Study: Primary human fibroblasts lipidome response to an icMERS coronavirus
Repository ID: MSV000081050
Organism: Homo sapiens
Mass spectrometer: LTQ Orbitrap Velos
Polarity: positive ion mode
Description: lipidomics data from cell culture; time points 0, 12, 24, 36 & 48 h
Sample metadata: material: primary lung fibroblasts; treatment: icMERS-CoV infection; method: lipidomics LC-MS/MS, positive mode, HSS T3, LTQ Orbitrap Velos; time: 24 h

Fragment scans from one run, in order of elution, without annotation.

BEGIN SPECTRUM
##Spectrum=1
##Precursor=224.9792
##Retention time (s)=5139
(224.9792;999) (166.9576;113) (179.0272;50) (138.0007;37) (183.1127;18) (162.0007;15)
(196.9662;11) (164.9226;8) (197.0368;7) (184.9685;7) (108.9043;5) (207.9765;5)
END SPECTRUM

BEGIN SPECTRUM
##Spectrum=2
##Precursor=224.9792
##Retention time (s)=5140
(179.1032;999) (207.2082;840) (197.0927;179) (189.2127;129) (184.1079;126) (165.1439;124)
(111.0585;87) (167.0708;86) (208.1901;85) (181.2358;62) (141.0513;59) (151.1712;56)
(99.1017;53) (84.9514;50) (136.0912;39) (113.0984;36) (166.0651;32)
END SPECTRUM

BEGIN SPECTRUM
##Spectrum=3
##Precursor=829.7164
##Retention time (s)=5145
(184.0147;999) (811.9357;515) (812.8848;148) (770.8617;104) (769.6910;87) (573.6705;85)
(771.7084;70) (655.6271;49) (325.1649;47) (787.3793;46) (688.9681;42) (643.5825;34)
(743.9310;33) (741.7296;31) (705.6154;30)
END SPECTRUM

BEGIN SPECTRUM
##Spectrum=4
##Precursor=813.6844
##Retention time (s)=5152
(184.0182;999) (795.8608;195) (754.7323;82) (755.6946;51) (796.8442;50) (728.6814;42)
(778.6317;37)
END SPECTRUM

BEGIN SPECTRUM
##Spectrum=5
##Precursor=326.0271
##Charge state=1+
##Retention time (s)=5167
(266.0237;999) (308.2595;576) (266.9610;477) (309.2214;161) (284.1236;155) (183.0343;71)
(262.2560;61) (265.1754;58) (268.0539;51) (241.1091;47) (137.1446;47) (152.0676;44)
(226.1628;40) (181.0777;40) (220.1165;37) (244.1180;35) (182.0233;35) (263.0606;34)
END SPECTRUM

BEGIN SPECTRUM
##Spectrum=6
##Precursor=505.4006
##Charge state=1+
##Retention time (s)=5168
(487.4607;999) (496.9604;343) (445.3962;288) (488.5490;174) (447.4120;157) (421.0882;87)
(424.2425;85) (469.6667;85) (459.4898;85) (349.3773;70) (405.0661;67) (337.3602;66)
(431.4331;60) (359.2923;53) (420.2978;49) (283.1953;48) (237.1691;48) (425.3638;47)
END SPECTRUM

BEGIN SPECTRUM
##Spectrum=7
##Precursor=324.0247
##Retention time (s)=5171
(264.0597;999) (306.3452;863) (264.9925;835) (305.3196;583) (307.2299;337) (179.1205;192)
(278.2137;153) (268.2508;142) (211.1874;131) (265.9962;130) (267.2443;127) (282.0721;115)
(180.0116;96) (156.0127;91) (229.2462;83) (123.1151;83) (252.1650;79) (210.0274;77)
END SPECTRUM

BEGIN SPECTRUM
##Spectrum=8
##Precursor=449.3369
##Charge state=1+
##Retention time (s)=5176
(431.3759;999) (290.1704;577) (141.0865;404) (291.2549;358) (391.2269;337) (142.1428;301)
(432.4451;229) (309.2490;181) (99.0606;151) (413.4328;141) (85.0621;140) (389.3192;127)
(403.3517;125) (308.2717;123) (408.1604;123) (86.0801;107) (179.1380;92) (433.1333;84)
END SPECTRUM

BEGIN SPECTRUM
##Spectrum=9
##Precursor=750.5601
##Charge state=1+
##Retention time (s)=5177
(626.7626;999) (364.2892;462) (732.7170;444) (184.0300;443) (733.8041;340) (390.4086;312)
(690.3921;202) (507.6028;194) (665.1073;148) (714.7615;138) (665.8018;132) (693.0076;124)
(723.8717;119) (470.8427;113) (392.4095;107) (633.0059;102) (636.6703;99) (707.6683;91)
END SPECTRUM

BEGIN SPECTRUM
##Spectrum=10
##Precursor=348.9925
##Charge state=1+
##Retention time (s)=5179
(331.3977;999) (291.2260;275) (235.2072;252) (109.1291;208) (149.1681;190) (251.3032;154)
(249.2505;121) (307.1931;113) (289.2090;105) (203.2266;103) (226.2747;82) (332.3189;80)
(313.3876;79) (311.1838;73) (123.9934;60) (231.1790;58) (133.1625;57) (232.0803;54)
END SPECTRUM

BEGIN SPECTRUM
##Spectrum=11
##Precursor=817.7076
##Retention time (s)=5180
(183.9540;999) (799.8327;336) (185.0481;225) (758.8182;77) (757.6817;71) (185.9794;71)
(686.5696;42)
END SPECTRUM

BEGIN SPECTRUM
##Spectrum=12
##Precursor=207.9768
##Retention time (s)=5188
(207.9764;999) (166.0862;26) (190.1230;15) (166.1585;11) (152.0689;11) (100.0192;10)
(122.0976;8) (168.1199;7)
END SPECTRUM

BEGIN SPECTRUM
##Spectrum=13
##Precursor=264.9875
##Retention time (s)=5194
(222.9771;999) (264.9872;696) (223.9783;645) (224.9791;281) (221.9930;82)
END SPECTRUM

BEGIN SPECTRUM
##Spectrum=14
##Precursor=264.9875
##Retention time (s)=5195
(247.2744;999) (133.1004;920) (132.1513;760) (219.2064;287) (149.1070;234) (181.1080;150)
(207.1908;144) (191.0300;142) (134.0915;130) (223.0984;121) (248.2024;118) (135.0389;97)
(177.0933;90) (111.0145;68) (204.1794;67) (81.0878;65) (110.0331;65) (163.1449;60)
END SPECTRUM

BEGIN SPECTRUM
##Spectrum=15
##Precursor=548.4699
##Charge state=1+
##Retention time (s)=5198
(475.4821;999) (531.4699;705) (530.4330;442) (540.2125;383) (490.3950;197) (488.3270;173)
(489.3263;171) (471.4471;156) (539.3246;155) (463.3065;106) (295.2982;81) (512.8538;75)
(306.2154;68) (513.5284;64) (417.3172;64) (418.3346;47) (460.4223;45) (462.1112;42)
END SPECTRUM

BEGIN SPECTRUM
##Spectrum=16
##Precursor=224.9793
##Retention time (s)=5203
(224.9793;999) (166.9576;125) (179.0273;42) (138.0009;30) (196.9664;17) (183.1129;16)
(162.0004;12) (164.9235;11) (184.9678;8) (207.9749;7) (197.0381;6) (105.0333;6)
(166.9781;5)
END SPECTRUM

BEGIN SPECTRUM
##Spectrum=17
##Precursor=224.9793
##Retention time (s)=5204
(179.0344;999) (207.1933;922) (184.0081;282) (165.1579;243) (197.0099;171) (208.1603;135)
(167.2057;122) (183.2276;111) (123.1570;102) (163.1683;100) (202.0372;55) (104.9790;54)
(119.1030;51) (147.0260;46) (129.0112;44) (124.0579;39) (143.0362;39) (111.1145;37)
END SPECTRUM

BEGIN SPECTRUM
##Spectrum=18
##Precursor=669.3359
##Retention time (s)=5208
(651.9409;999) (552.7678;607) (295.3629;515) (650.8410;433) (609.5904;192) (340.1845;153)
(652.7944;147) (551.1971;133) (610.8927;108) (538.8823;92) (497.4449;85) (536.4769;83)
(494.5544;78) (623.5650;67) (385.3593;67) (424.2817;64) (608.5602;62) (627.5259;55)
END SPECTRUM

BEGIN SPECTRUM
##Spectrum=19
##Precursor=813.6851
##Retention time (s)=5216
(184.0028;999) (795.7170;389) (754.6321;136) (728.5608;98) (753.6902;89) (755.6099;73)
(777.9382;49) (557.7391;36)
END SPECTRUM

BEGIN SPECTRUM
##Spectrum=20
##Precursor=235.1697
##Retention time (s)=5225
(118.0662;999) (179.1415;143) (217.2154;112) (193.1349;86) (174.9750;62) (165.1609;39)
END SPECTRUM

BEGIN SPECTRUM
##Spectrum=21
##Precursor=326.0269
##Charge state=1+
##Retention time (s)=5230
(265.9883;999) (308.3267;512) (267.0345;339) (309.2105;247) (241.2018;80) (225.2651;76)
(307.3789;69) (251.2686;60) (255.1795;55) (268.1534;54) (242.1377;52) (269.3058;51)
(290.3459;45) (212.0982;42) (232.2427;41) (165.8215;41) (205.1933;40) (132.1257;38)
END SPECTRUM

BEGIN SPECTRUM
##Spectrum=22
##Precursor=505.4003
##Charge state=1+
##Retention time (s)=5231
(487.5496;999) (445.3734;244) (488.5111;209) (496.9662;165) (461.3625;125) (417.3244;124)
(464.2800;114) (462.2709;96) (431.4340;75) (420.1275;72) (221.0667;71) (447.5192;66)
(471.3674;64) (399.6547;61) (469.4990;60) (433.3544;57) (411.3874;56) (141.1190;54)
END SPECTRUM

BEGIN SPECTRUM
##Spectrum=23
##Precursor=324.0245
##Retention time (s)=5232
(264.9878;999) (264.0036;408) (222.9772;183)
END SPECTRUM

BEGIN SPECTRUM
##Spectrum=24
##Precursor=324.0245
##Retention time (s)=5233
(306.2603;999) (264.0209;953) (265.0005;672) (266.0999;611) (180.0269;529) (179.0153;336)
(239.1802;228) (307.2647;194) (282.0975;184) (288.3375;180) (263.1350;170) (287.2987;156)
(210.2534;153) (163.1531;113) (178.0420;111) (240.1398;107) (181.0021;92) (244.2930;91)
END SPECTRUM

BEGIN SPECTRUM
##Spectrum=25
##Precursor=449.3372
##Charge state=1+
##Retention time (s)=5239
(291.1431;999) (290.2527;719) (389.1955;634) (141.0146;519) (289.1620;481) (141.9991;440)
(391.2856;427) (309.2843;425) (432.4340;342) (430.8554;257) (308.1837;206) (143.0403;184)
(413.4653;176) (349.3211;154) (403.4658;144) (405.9803;128) (277.0808;127) (347.3263;123)
END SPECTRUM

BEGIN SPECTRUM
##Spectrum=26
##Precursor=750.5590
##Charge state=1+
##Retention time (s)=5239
(184.0737;999) (185.0781;198) (626.5837;167) (186.0771;109) (387.2891;63) (383.9024;58)
(713.9092;52) (454.8159;51) (275.1653;50) (177.8583;46) (284.8563;46) (693.7089;46)
(184.9849;42)
END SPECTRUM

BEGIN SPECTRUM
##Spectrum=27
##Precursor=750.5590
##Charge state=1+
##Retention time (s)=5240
(626.6671;999) (184.0377;619) (732.8051;508) (733.9308;143) (690.6431;142) (519.6241;132)
(185.0183;121) (364.2928;118) (668.5764;113) (663.5756;95) (283.2443;88) (494.5648;85)
(390.3280;70) (665.3066;64) (507.7599;62) (562.2164;62) (569.1052;60) (687.7775;59)
END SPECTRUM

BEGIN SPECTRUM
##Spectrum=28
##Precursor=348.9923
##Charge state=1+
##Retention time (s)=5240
(288.9821;999) (229.2769;402) (170.1585;342) (233.0595;339) (340.0162;327) (111.9036;302)
END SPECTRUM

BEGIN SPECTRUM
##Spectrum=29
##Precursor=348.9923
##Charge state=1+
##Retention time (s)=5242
(331.3313;999) (303.3365;325) (289.1679;289) (306.2690;261) (264.2624;236) (290.0888;212)
(288.1870;169) (340.8809;145) (177.0926;143) (332.3501;130) (125.1629;123) (263.1829;111)
(108.0245;107) (292.3079;97) (247.1342;95) (210.1447;88) (321.1555;85) (195.1193;82)
END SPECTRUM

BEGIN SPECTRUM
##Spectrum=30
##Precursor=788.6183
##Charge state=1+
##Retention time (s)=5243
(183.9603;999) (770.5760;107) (771.6660;87) (185.0371;46) (729.5057;38) (552.6631;36)
END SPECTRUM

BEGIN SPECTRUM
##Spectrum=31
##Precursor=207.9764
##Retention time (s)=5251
(207.9767;999) (166.0863;17) (190.1240;16) (167.1593;9) (93.9835;8) (152.2009;8)
END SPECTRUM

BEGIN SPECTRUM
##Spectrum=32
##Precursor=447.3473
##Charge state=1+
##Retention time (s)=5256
(289.0786;999) (141.0572;779) (307.1671;378) (85.0543;212) (99.0200;190) (148.9350;81)
(429.4570;31) (431.1203;31)
END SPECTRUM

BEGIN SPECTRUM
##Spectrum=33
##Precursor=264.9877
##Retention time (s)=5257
(222.9772;999) (264.9872;716) (223.9784;676) (224.9792;292) (221.9932;78)
END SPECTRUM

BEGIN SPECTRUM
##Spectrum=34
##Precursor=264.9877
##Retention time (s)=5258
(133.1469;999) (132.1239;992) (134.1085;349) (205.1381;291) (191.1685;223) (123.1311;211)
(246.2615;198) (181.1345;176) (248.2674;176) (83.0972;105) (218.1626;96) (163.1689;85)
(135.1663;71) (230.2798;64) (147.1005;63) (221.2525;58) (155.1852;56) (173.1245;37)
END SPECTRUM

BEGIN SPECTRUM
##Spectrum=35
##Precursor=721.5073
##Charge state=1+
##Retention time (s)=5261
(184.0594;999) (703.7349;717) (704.9541;340) (663.6780;311) (662.6048;309) (661.0578;302)
(597.5468;286) (636.6210;284) (661.6993;277) (685.6987;276) (705.6763;270) (578.4415;241)
(633.1494;195) (639.6609;195) (439.4259;161) (615.6249;157) (383.1553;138) (606.9237;137)
END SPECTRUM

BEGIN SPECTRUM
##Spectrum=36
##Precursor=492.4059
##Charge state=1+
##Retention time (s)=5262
(474.5319;999) (447.4715;652) (475.5471;638) (434.2383;247) (483.9086;215) (325.2711;174)
(406.9892;146) (457.4961;142) (418.3836;123) (435.2729;116) (237.2476;111) (405.2873;111)
(433.4439;105) (429.0704;101) (439.4780;87) (311.8890;86) (280.2743;82) (327.2740;76)
END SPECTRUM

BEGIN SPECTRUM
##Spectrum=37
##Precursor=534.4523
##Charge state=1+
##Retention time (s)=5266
(516.4344;999) (517.4609;767) (474.4933;332) (449.1757;318) (475.4482;300) (476.3818;229)
(452.7788;202) (498.5637;194) (467.1166;181) (371.2529;151) (499.4759;131) (417.4846;127)
(477.1010;124) (458.1470;114) (518.3529;105) (439.3307;105) (403.0902;103) (296.2547;101)
END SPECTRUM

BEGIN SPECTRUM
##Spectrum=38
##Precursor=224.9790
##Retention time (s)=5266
(224.9792;999) (166.9576;128) (179.0272;43) (138.0006;26) (196.9665;14) (162.0007;14)
(183.1130;14) (164.9226;11) (197.0374;8) (184.9682;6) (207.9768;6) (166.9793;5)
END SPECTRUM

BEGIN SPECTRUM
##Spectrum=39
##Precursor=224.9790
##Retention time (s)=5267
(178.9658;999) (207.1881;620) (183.9489;465) (165.0581;305) (189.1668;229) (197.1272;167)
(167.0533;147) (183.0833;134) (208.0372;123) (168.1523;107) (161.0606;98) (179.8181;77)
(153.1010;70) (169.0773;67) (141.0941;63) (196.1946;52) (124.0894;51) (163.1239;51)
END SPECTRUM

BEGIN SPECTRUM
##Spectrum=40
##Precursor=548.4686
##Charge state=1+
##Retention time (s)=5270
(531.4967;999) (475.4243;926) (530.4111;611) (540.1962;407) (489.3398;324) (490.3289;274)
(513.4514;237) (488.3994;162) (471.4689;121) (305.1212;120) (461.3998;96) (463.4578;94)
(504.0153;94) (506.3505;92) (474.1534;90) (306.1522;86) (334.7676;80) (480.2390;80)
END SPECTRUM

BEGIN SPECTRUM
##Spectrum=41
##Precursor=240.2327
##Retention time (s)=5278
(181.0091;999) (182.0069;538) (180.0394;370) (223.2436;204) (86.1168;167) (198.9896;95)
(224.0340;68) (126.0989;63) (147.1097;57) (178.8342;48) (195.1084;47) (152.1444;46)
(154.1144;38) (196.1528;36) (128.0847;35) (183.0756;33)
END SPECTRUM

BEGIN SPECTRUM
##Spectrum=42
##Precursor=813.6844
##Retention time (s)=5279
(183.9693;999) (795.7004;221) (753.5958;118) (754.6871;117) (689.6577;65) (755.6268;47)
(796.6093;44) (559.5347;42) (728.6187;32)
END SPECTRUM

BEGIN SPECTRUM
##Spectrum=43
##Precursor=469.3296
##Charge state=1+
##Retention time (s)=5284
(329.1884;999) (452.3982;648) (451.3437;509) (409.3005;256) (408.6506;126) (411.3833;116)
(330.3181;98) (381.3545;81) (385.2281;78) (213.0974;74) (410.2597;70) (450.4441;68)
(384.2695;65) (284.7193;60) (363.8275;58) (427.4712;55) (383.3969;54) (355.3987;51)
END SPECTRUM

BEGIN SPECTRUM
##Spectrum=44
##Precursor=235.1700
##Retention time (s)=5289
(118.0507;999) (193.0231;144) (217.2697;120) (218.1717;103) (175.0724;98) (179.1566;56)
(191.1210;49) (189.1577;44) (164.0558;38) (151.1798;35)
END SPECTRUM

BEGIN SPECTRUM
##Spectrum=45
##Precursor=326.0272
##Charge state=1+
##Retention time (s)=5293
(266.0322;999) (308.3130;526) (267.1365;382) (309.2478;205) (268.0524;135) (307.2884;132)
(182.0431;125) (248.2106;90) (180.9533;86) (207.0848;79) (271.3307;57) (242.1206;54)
(281.3154;49) (183.0334;48) (298.3488;45) (143.9813;45) (284.2721;44) (280.2658;42)
END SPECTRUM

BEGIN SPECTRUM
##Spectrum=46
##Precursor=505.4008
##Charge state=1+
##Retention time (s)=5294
(487.5341;999) (488.3850;357) (445.4762;257) (497.3765;220) (469.4636;188) (447.3510;142)
(446.1612;132) (417.2986;104) (459.3187;102) (423.9338;89) (489.5381;83) (455.4737;78)
(443.5245;75) (476.5615;72) (311.3179;70) (355.8676;60) (347.1198;57) (374.3761;55)
END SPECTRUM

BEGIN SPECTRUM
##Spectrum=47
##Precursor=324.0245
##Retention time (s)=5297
(306.3771;999) (265.1143;909) (264.1108;817) (305.2890;641) (179.0782;188) (263.2321;176)
(282.2117;145) (307.3491;124) (266.1302;120) (180.1182;110) (280.2148;107) (139.0202;89)
(209.0855;81) (123.0780;62) (281.1035;58) (197.1647;57) (295.2522;49) (308.2174;45)
END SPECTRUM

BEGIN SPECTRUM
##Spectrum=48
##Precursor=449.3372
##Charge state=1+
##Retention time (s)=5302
(431.4243;999) (141.1520;500) (291.2163;449) (142.1364;359) (290.2363;274) (389.2528;196)
(391.2113;174) (289.2784;169) (309.2826;135) (413.4020;134) (99.0907;122) (433.2582;112)
(308.2490;102) (432.3980;92) (405.4355;86) (143.0887;85) (179.1160;82) (377.3317;71)
END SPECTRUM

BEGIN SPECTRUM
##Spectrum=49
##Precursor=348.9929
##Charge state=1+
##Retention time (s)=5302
(288.9830;999) (333.3785;444) (161.1788;403) (99.1178;382) (207.9635;378) (261.7182;373)
(161.9822;334) (241.3000;331)
END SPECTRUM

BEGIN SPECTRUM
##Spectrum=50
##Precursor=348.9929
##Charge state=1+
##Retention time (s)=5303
(331.3024;999) (289.1928;417) (291.2106;228) (340.3492;210) (316.9632;116) (235.2650;105)
(288.1894;101) (195.1175;101) (307.0744;97) (149.0864;97) (193.1991;93) (280.1730;89)
(290.0249;88) (257.2566;82) (313.2997;80) (247.1254;78) (305.1852;74) (219.8515;72)
END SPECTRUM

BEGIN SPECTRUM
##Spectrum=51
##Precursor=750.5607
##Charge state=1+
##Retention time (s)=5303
(184.0736;999) (185.0781;237) (626.5845;136) (186.0778;81) (221.7696;52) (617.5907;50)
(417.8766;50) (617.5333;44)
END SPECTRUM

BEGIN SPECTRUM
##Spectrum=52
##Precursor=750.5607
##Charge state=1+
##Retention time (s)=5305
(626.6809;999) (184.0760;734) (732.7812;436) (733.6044;392) (390.3805;388) (364.3024;296)
(690.5099;210) (361.3181;193) (707.5919;139) (495.8448;132) (494.3754;126) (692.4444;123)
(669.4496;118) (731.7220;117) (715.5634;109) (668.5720;108) (186.0920;102) (210.1315;96)
END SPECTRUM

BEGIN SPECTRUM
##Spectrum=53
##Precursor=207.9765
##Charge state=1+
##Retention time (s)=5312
(207.9763;999) (190.1584;22) (166.0860;19) (190.1203;14) (148.1112;12) (125.0711;11)
(198.1205;9) (160.1936;9) (111.9547;8)
END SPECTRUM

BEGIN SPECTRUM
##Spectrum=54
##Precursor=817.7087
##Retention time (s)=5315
(184.0048;999) (185.0670;293) (799.8701;247) (801.0521;123) (757.8243;78) (185.9854;55)
(759.7145;54) (686.6804;53) (758.6874;42) (574.6135;36)
END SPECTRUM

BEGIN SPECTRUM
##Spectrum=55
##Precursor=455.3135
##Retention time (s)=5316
(437.4560;999) (395.3202;319) (397.2694;280) (438.3721;226) (315.2000;197) (396.1530;174)
(371.0869;169) (381.2977;144) (447.2219;117) (413.0178;110) (419.2737;104) (351.3410;92)
(409.3628;90) (427.4860;89) (279.2075;87) (181.1869;82) (384.2446;81) (424.3431;80)
END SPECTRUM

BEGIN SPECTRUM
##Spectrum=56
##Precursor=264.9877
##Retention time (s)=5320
(222.9772;999) (264.9873;721) (223.9784;696) (224.9791;272) (221.9930;76)
END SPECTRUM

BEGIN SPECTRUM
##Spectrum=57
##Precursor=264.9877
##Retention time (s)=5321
(247.2506;999) (132.0997;751) (133.0430;694) (223.0320;321) (207.0267;265) (205.1204;233)
(177.1813;174) (179.1010;168) (134.1136;154) (181.0116;150) (221.0633;145) (137.0162;143)
(206.2241;138) (163.0507;119) (220.0512;96) (123.0840;94) (149.1453;93) (228.9188;81)
END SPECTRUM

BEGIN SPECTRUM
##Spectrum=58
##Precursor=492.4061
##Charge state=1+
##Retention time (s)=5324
(474.3842;999) (447.4628;727) (475.5680;507) (434.2748;330) (270.2802;320) (432.3826;241)
(464.5294;177) (433.3729;154) (384.3000;138) (431.4455;130) (393.4359;110) (449.9462;108)
(483.7356;101) (405.0080;87) (348.2548;86) (181.0418;86) (390.4596;85) (226.1988;82)
END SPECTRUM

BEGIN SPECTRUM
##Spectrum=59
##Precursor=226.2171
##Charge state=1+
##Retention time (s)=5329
(208.2349;999) (166.1226;853) (181.0651;415) (167.1756;380) (180.0622;203) (184.1433;123)
(155.0477;118) (185.0334;108) (141.1361;89) (182.8592;89) (185.9255;77) (168.1057;66)
(199.0363;64) (144.0819;51) (209.1019;46) (123.0669;40) (70.0812;35) (210.0791;33)
END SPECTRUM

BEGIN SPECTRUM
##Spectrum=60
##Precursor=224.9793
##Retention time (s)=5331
(224.9793;999) (166.9576;150) (179.0271;37) (138.0006;27) (183.1129;20) (162.0009;14)
(196.9661;12) (184.9674;7) (164.9221;7) (166.9794;7) (207.9779;6) (197.0370;6)
END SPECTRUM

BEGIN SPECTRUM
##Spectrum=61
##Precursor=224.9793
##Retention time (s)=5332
(179.0783;999) (207.2241;714) (165.0937;359) (208.1019;230) (189.1500;187) (183.1198;180)
(197.0841;176) (184.0217;115) (155.1309;113) (168.1174;107) (141.1252;90) (151.0125;80)
(111.0869;72) (133.0029;50) (147.1768;46) (126.0477;45) (181.0889;43) (169.1823;40)
END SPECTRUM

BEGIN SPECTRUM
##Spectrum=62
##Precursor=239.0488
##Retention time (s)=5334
(179.1131;999) (221.2116;574) (133.0631;332) (197.0367;305) (181.0885;148) (222.1183;116)
(123.1020;83) (196.1416;66) (193.1551;65) (97.1215;57) (98.9774;46) (156.1058;44)
(205.2179;43) (207.1668;42) (167.2159;32)
END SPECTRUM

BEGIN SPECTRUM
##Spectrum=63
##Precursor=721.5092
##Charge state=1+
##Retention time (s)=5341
(703.7620;999) (184.0254;747) (661.5620;654) (704.5942;474) (577.3083;244) (705.4688;238)
(595.4562;236) (596.5374;227) (597.5302;226) (636.5706;218) (663.5923;208) (381.4719;198)
(451.4102;195) (606.7922;178) (598.5711;174) (685.7188;169) (662.5430;165) (573.5538;164)
END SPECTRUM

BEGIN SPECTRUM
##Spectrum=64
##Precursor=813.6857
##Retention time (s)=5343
(183.9807;999) (795.7778;260) (754.6559;127) (728.5568;82) (755.7072;66) (796.7900;57)
(753.6509;51) (729.4980;47) (571.5715;42) (795.0787;36) (557.3690;35) (689.7191;33)
END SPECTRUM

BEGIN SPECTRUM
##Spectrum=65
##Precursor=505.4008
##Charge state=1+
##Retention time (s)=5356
(487.4998;999) (488.4750;326) (447.4015;247) (446.2945;210) (496.9374;144) (449.5147;140)
(427.4357;122) (445.3754;114) (461.2468;99) (343.3340;76) (469.3727;70) (283.0435;69)
(443.2961;61) (428.3329;56) (309.3114;54) (490.3997;52) (337.3292;49) (420.3227;48)
END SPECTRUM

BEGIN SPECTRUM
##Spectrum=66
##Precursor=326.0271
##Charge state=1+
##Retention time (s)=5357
(266.0163;999) (267.1029;541) (308.3240;364) (309.2945;318) (268.0889;88) (265.1205;74)
(183.1974;52) (240.0944;52) (182.0000;51) (238.2300;45) (223.1242;41) (291.2465;40)
(241.0097;34) (241.9619;33) (237.1179;31)
END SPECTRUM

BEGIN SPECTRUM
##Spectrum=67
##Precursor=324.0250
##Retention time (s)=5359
(264.9875;999) (222.9770;424) (264.0034;395)
END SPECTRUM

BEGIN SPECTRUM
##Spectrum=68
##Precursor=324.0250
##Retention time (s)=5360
(306.2309;999) (264.0570;563) (265.0210;471) (305.2673;330) (307.2580;265) (179.0460;175)
(266.0715;142) (179.9859;136) (278.2464;96) (268.2837;93) (239.1791;89) (212.1065;84)
(108.0090;81) (263.2067;78) (236.2093;75) (137.9350;61) (289.3495;61) (189.0309;58)
END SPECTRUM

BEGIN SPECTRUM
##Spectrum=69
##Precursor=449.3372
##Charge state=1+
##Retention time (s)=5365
(431.4466;999) (290.2382;461) (291.2707;447) (142.1206;424) (141.1250;391) (389.3003;277)
(309.2444;229) (391.3010;201) (432.4612;200) (85.1186;151) (367.1958;146) (99.1162;127)
(387.1394;118) (364.2258;111) (86.0887;110) (308.3451;109) (289.1742;100) (433.4140;99)
END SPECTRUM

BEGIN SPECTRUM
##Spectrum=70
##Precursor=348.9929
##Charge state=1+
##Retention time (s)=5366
(331.3650;999) (289.2829;610) (307.3073;433) (291.2679;266) (195.1125;152) (261.1668;145)
(305.3759;143) (113.1014;111) (308.1484;88) (340.6999;84) (138.0771;79) (331.9934;77)
(233.2216;69) (221.2525;67) (89.1149;67) (155.1713;66) (275.2317;61) (149.1043;61)
END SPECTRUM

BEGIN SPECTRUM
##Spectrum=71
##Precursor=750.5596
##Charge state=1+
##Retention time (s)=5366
(184.0735;999) (185.0775;162) (626.5847;128) (186.0777;107) (668.5516;86) (619.3599;65)
(165.1441;57) (463.1551;55) (327.8359;55) (107.0530;53) (413.8497;50) (346.4264;47)
(266.2923;45)
END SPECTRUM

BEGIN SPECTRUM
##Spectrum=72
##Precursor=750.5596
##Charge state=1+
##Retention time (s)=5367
(626.7156;999) (690.5884;260) (364.2961;254) (184.0312;231) (732.7832;230) (733.7502;196)
(185.0397;194) (692.5956;181) (627.6841;127) (361.2894;127) (665.3327;127) (688.6503;119)
(390.0527;116) (633.6984;95) (720.1026;85) (663.5840;83) (609.6887;77) (246.1587;66)
END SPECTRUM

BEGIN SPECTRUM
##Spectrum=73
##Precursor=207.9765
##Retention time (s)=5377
(207.9767;999) (166.0873;33) (190.1587;15) (190.1243;11) (201.0127;9) (90.9600;9)
END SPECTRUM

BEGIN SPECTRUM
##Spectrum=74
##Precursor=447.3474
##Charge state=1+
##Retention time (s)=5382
(289.0846;999) (141.0256;803) (307.1706;356) (85.0180;217) (99.0513;203) (148.9303;62)
(429.3785;47)
END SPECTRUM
